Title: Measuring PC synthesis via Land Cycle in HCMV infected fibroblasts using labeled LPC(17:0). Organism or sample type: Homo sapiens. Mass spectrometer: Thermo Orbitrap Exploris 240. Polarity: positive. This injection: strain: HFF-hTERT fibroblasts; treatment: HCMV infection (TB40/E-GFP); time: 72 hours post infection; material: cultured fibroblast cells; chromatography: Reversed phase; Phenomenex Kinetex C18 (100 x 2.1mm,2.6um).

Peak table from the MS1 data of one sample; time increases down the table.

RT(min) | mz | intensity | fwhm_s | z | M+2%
7.77 | 635.4647 | 2.5e5 | 5 | - | -
7.77 | 980.7009 | 1.9e5 | 4 | - | -
7.78 | 756.6344 | 6.0e5 | 4 | - | -
7.78 | 958.7196 | 2.9e5 | 5 | - | -
7.78 | 761.2206 | 2.4e5 | 9 | - | -
7.78 | 597.5087 | 1.8e5 | 4 | - | -
7.78 | 686.5567 | 1.7e5 | 4 | - | -
7.79 | 636.5919 | 2.3e5 | 4 | - | -
7.80 | 520.3632 | 4.3e5 | 9 | - | -
7.81 | 781.6196 | 5.2e5 | 6 | - | -
7.81 | 836.5438 | 4.5e5 | 10 | - | -
7.81 | 1454.0933 | 3.9e5 | 8 | 1 | -
7.81 | 865.5746 | 2.3e5 | 3 | - | -
7.81 | 564.4315 | 1.1e5 | 6 | - | -
7.82 | 818.5902 | 5.5e5 | 9 | - | -
7.82 | 796.5231 | 3.8e5 | 7 | - | -
7.82 | 814.5327 | 3.2e5 | 10 | - | -
7.82 | 830.6285 | 2.5e5 | 2 | - | -
7.82 | 535.3969 | 2.4e5 | 7 | - | -
7.82 | 423.2143 | 2.0e5 | 4 | - | -
7.83 | 584.5612 | 8.7e5 | 13 | - | -
7.83 | 767.5764 | 4.9e5 | 7 | - | -
7.83 | 1536.1277 | 3.7e5 | 12 | - | -
7.83 | 502.2928 | 3.6e5 | 5 | - | -
7.83 | 742.5365 | 3.6e5 | 5 | - | -
7.83 | 816.6282 | 3.2e5 | 7 | - | -
7.83 | 834.5241 | 2.8e5 | 6 | - | -
7.83 | 763.5309 | 2.7e5 | 10 | - | -
7.83 | 466.2584 | 2.3e5 | 4 | - | -
7.83 | 883.7708 | 2.3e5 | 5 | - | -
7.83 | 866.5880 | 2.2e5 | 7 | - | -
7.83 | 692.5594 | 2.1e5 | 4 | - | -
7.83 | 526.3161 | 1.8e5 | 7 | - | -
7.83 | 359.2048 | 1.6e5 | 5 | - | -
7.83 | 799.6589 | 1.5e5 | 4 | - | -
7.83 | 400.1813 | 1.3e5 | 6 | - | -
7.84 | 822.5983 | 8.9e5 | 7 | - | -
7.84 | 804.6318 | 7.6e5 | 6 | 1 | -
7.84 | 844.6055 | 6.9e5 | 15 | 1 | -
7.84 | 554.5506 | 3.8e5 | 3 | - | -
7.84 | 1480.1095 | 3.8e5 | 4 | 1 | -
7.84 | 743.5757 | 2.9e5 | 12 | - | -
7.84 | 1505.1123 | 2.7e5 | 8 | - | -
7.84 | 1456.1033 | 2.7e5 | 7 | - | -
7.85 | 772.5231 | 4.4e5 | 4 | 1 | -
7.85 | 819.5992 | 3.2e5 | 15 | - | -
7.85 | 829.6791 | 1.6e5 | 6 | - | -
7.86 | 807.6347 | 9.3e5 | 9 | 1 | -
7.86 | 766.5724 | 7.2e5 | 9 | - | -
7.86 | 822.6581 | 3.9e5 | 7 | - | -
7.86 | 531.4446 | 3.3e5 | 48 | - | -
7.86 | 585.5643 | 2.7e5 | 10 | - | -
7.86 | 1182.7818 | 2.2e5 | 3 | - | -
7.86 | 867.5918 | 1.7e5 | 6 | - | -
7.86 | 690.5429 | 1.6e5 | 7 | - | -
7.87 | 607.4335 | 5.1e5 | 5 | - | -
7.87 | 1110.7870 | 3.4e5 | 4 | 1 | -
7.87 | 797.5261 | 2.6e5 | 5 | - | -
7.87 | 820.5231 | 2.6e5 | 4 | - | -
7.89 | 569.4776 | 4.7e5 | 7 | - | -
7.89 | 1154.9753 | 2.1e5 | 3 | - | -
7.90 | 613.5147 | 7.0e5 | 6 | - | -
7.90 | 803.6269 | 4.8e5 | 10 | - | -
7.90 | 1160.8006 | 3.9e5 | 5 | 1 | -
7.90 | 668.5827 | 2.9e5 | 4 | 1 | -
7.90 | 644.5737 | 2.1e5 | 7 | - | -
7.90 | 678.5062 | 2.0e5 | 10 | - | -
7.91 | 871.6901 | 5.1e5 | 5 | - | -
7.91 | 1561.1158 | 4.7e5 | 5 | 1 | 101
7.91 | 820.5857 | 4.7e5 | 18 | 1 | -
7.91 | 704.5784 | 2.0e5 | 5 | - | -
7.92 | 968.7008 | 9.2e5 | 5 | 1 | -
7.92 | 530.4414 | 8.7e5 | 41 | - | -
7.92 | 1537.1128 | 4.7e5 | 4 | - | -
7.92 | 1520.1050 | 3.8e5 | 9 | 1 | -
7.92 | 1159.7889 | 3.3e5 | 5 | - | -
7.92 | 1537.6129 | 3.3e5 | 2 | - | -
7.92 | 1529.6123 | 2.9e5 | 2 | - | -
7.92 | 570.4807 | 2.1e5 | 4 | - | -
7.92 | 572.4365 | 1.8e5 | 7 | - | -
7.93 | 643.5699 | 8.6e5 | 9 | - | -
7.93 | 667.6710 | 6.2e5 | 4 | 1 | -
7.93 | 1523.1212 | 6.0e5 | 5 | 1 | -
7.93 | 1474.1201 | 5.8e5 | 4 | 1 | -
7.93 | 1137.8056 | 4.6e5 | 5 | - | -
7.93 | 850.6315 | 4.4e5 | 10 | - | -
7.93 | 1507.1496 | 4.0e5 | 4 | - | -
7.93 | 623.5826 | 3.6e5 | 3 | - | -
7.93 | 1504.1127 | 3.5e5 | 9 | - | -
7.93 | 802.5743 | 3.3e5 | 9 | - | -
7.93 | 1533.1668 | 3.1e5 | 4 | - | -
7.93 | 1526.1179 | 3.0e5 | 2 | 2 | -
7.93 | 341.2685 | 1.7e5 | 4 | - | -
7.94 | 1122.7865 | 8.7e5 | 4 | 1 | -
7.94 | 1144.7698 | 4.6e5 | 4 | - | -
7.94 | 1912.3947 | 4.0e5 | 4 | - | -
7.94 | 1528.1266 | 3.6e5 | 4 | - | -
7.94 | 1515.6235 | 3.1e5 | 2 | - | -
7.94 | 1560.1091 | 3.0e5 | 5 | - | -
7.94 | 823.6640 | 2.8e5 | 7 | - | -
